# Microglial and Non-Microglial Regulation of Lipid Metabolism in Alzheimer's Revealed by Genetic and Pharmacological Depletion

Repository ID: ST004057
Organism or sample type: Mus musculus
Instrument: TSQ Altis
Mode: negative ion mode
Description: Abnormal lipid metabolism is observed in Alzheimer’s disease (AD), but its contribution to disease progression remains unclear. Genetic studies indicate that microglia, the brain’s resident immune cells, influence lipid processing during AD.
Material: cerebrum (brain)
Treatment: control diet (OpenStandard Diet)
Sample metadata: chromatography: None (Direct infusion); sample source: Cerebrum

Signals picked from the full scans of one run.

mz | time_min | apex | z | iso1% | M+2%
873.9 | 0.59 | 2.3e4 | - | - | -
807.6 | 0.60 | 8.2e4 | - | - | -
818.7 | 0.60 | 7.7e4 | - | - | -
659.9 | 0.60 | 7.2e4 | - | - | -
817.5 | 0.60 | 6.9e4 | - | - | -
848.9 | 0.60 | 6.7e4 | - | - | -
698.5 | 0.60 | 6.5e4 | - | - | -
636.0 | 0.60 | 5.6e4 | - | - | -
657.2 | 0.60 | 4.6e4 | - | - | -
638.5 | 0.60 | 4.6e4 | - | - | -
641.4 | 0.60 | 4.3e4 | - | - | -
803.5 | 0.60 | 4.1e4 | - | - | -
843.7 | 0.60 | 4.1e4 | - | - | -
946.7 | 0.60 | 4.1e4 | - | - | -
624.3 | 0.60 | 3.7e4 | - | - | -
889.6 | 0.61 | 7.9e4 | - | - | -
798.5 | 0.61 | 6.8e4 | - | - | -
718.5 | 0.61 | 6.5e4 | - | - | -
866.3 | 0.61 | 5.2e4 | - | - | -
656.2 | 0.61 | 4.9e4 | - | - | -
928.4 | 0.61 | 4.4e4 | - | - | -
996.5 | 0.61 | 2.9e4 | - | - | -
673.1 | 0.63 | 9.0e4 | - | - | -
753.9 | 0.63 | 8.3e4 | - | - | -
741.6 | 0.63 | 6.8e4 | - | - | -
621.2 | 0.63 | 6.3e4 | - | - | -
830.7 | 0.63 | 5.8e4 | - | - | -
732.5 | 0.63 | 5.6e4 | - | - | -
801.2 | 0.63 | 5.3e4 | - | - | -
820.8 | 0.63 | 5.0e4 | - | - | -
622.3 | 0.63 | 4.4e4 | - | - | -
957.4 | 0.63 | 3.8e4 | - | - | -
998.7 | 0.63 | 3.5e4 | - | - | -
937.6 | 0.63 | 3.1e4 | - | - | -
963.2 | 0.63 | 2.4e4 | - | - | -
601.0 | 0.64 | 8.5e4 | - | - | -
740.2 | 0.64 | 7.1e4 | - | - | -
838.9 | 0.64 | 5.7e4 | - | - | -
812.3 | 0.64 | 5.4e4 | - | - | -
805.4 | 0.64 | 5.2e4 | - | - | -
665.8 | 0.64 | 4.8e4 | - | - | -
615.8 | 0.64 | 4.7e4 | - | - | -
654.4 | 0.64 | 4.4e4 | - | - | -
984.5 | 0.64 | 3.6e4 | - | - | -
986.6 | 0.64 | 3.6e4 | - | - | -
961.8 | 0.64 | 3.0e4 | - | - | -
973.2 | 0.64 | 2.9e4 | - | - | -
982.8 | 0.64 | 2.4e4 | - | - | -
839.7 | 0.65 | 7.7e4 | - | - | -
910.6 | 0.65 | 5.8e4 | - | - | -
804.8 | 0.65 | 5.7e4 | - | - | -
825.0 | 0.65 | 5.7e4 | - | - | -
734.7 | 0.65 | 4.9e4 | - | - | -
660.4 | 0.65 | 4.8e4 | - | - | -
850.0 | 0.65 | 4.7e4 | - | - | -
827.3 | 0.67 | 5.2e4 | - | - | -
623.5 | 0.67 | 4.3e4 | - | - | -
735.6 | 0.67 | 4.1e4 | - | - | -
758.1 | 0.67 | 3.8e4 | - | - | -
967.0 | 0.67 | 2.7e4 | - | - | -
913.6 | 0.67 | 2.5e4 | - | - | -
613.1 | 0.68 | 8.9e4 | - | - | -
863.9 | 0.68 | 5.5e4 | - | - | -
918.4 | 0.68 | 5.0e4 | - | - | -
858.9 | 0.68 | 4.9e4 | - | - | -
707.2 | 0.68 | 3.8e4 | - | - | -
932.5 | 0.68 | 3.8e4 | - | - | -
934.5 | 0.68 | 3.7e4 | - | - | -
991.6 | 0.68 | 3.0e4 | - | - | -
980.7 | 0.68 | 3.0e4 | - | - | -
697.6 | 0.68 | 2.2e4 | - | - | -
629.3 | 0.69 | 5.5e4 | - | - | -
622.0 | 0.69 | 5.1e4 | - | - | -
642.8 | 0.69 | 3.7e4 | - | - | -
954.4 | 0.69 | 3.6e4 | 1 | 68 | -
914.9 | 0.69 | 3.2e4 | - | - | -
929.2 | 0.69 | 3.0e4 | - | - | -
952.0 | 0.69 | 2.8e4 | - | - | -
968.8 | 0.69 | 2.0e4 | - | - | -
831.9 | 0.71 | 7.0e4 | - | - | -
677.9 | 0.71 | 6.3e4 | - | - | -
656.9 | 0.71 | 5.6e4 | - | - | -
717.9 | 0.71 | 5.6e4 | - | - | -
721.6 | 0.71 | 5.5e4 | - | - | -
607.4 | 0.71 | 4.9e4 | - | - | -
943.7 | 0.71 | 4.3e4 | - | - | -
989.3 | 0.71 | 4.1e4 | - | - | -
960.7 | 0.71 | 3.8e4 | - | - | -
849.3 | 0.71 | 3.7e4 | - | - | -
904.2 | 0.71 | 2.9e4 | - | - | -
674.9 | 0.72 | 5.5e4 | - | - | -
603.1 | 0.72 | 5.4e4 | - | - | -
771.0 | 0.72 | 4.9e4 | - | - | -
872.5 | 0.72 | 4.8e4 | - | - | -
696.0 | 0.72 | 4.1e4 | - | - | -
971.1 | 0.72 | 4.1e4 | 1 | 80 | -
881.2 | 0.72 | 3.8e4 | - | - | -
954.0 | 0.72 | 3.5e4 | - | - | -
773.9 | 0.73 | 1.3e5 | - | - | -
739.0 | 0.73 | 8.6e4 | - | - | -
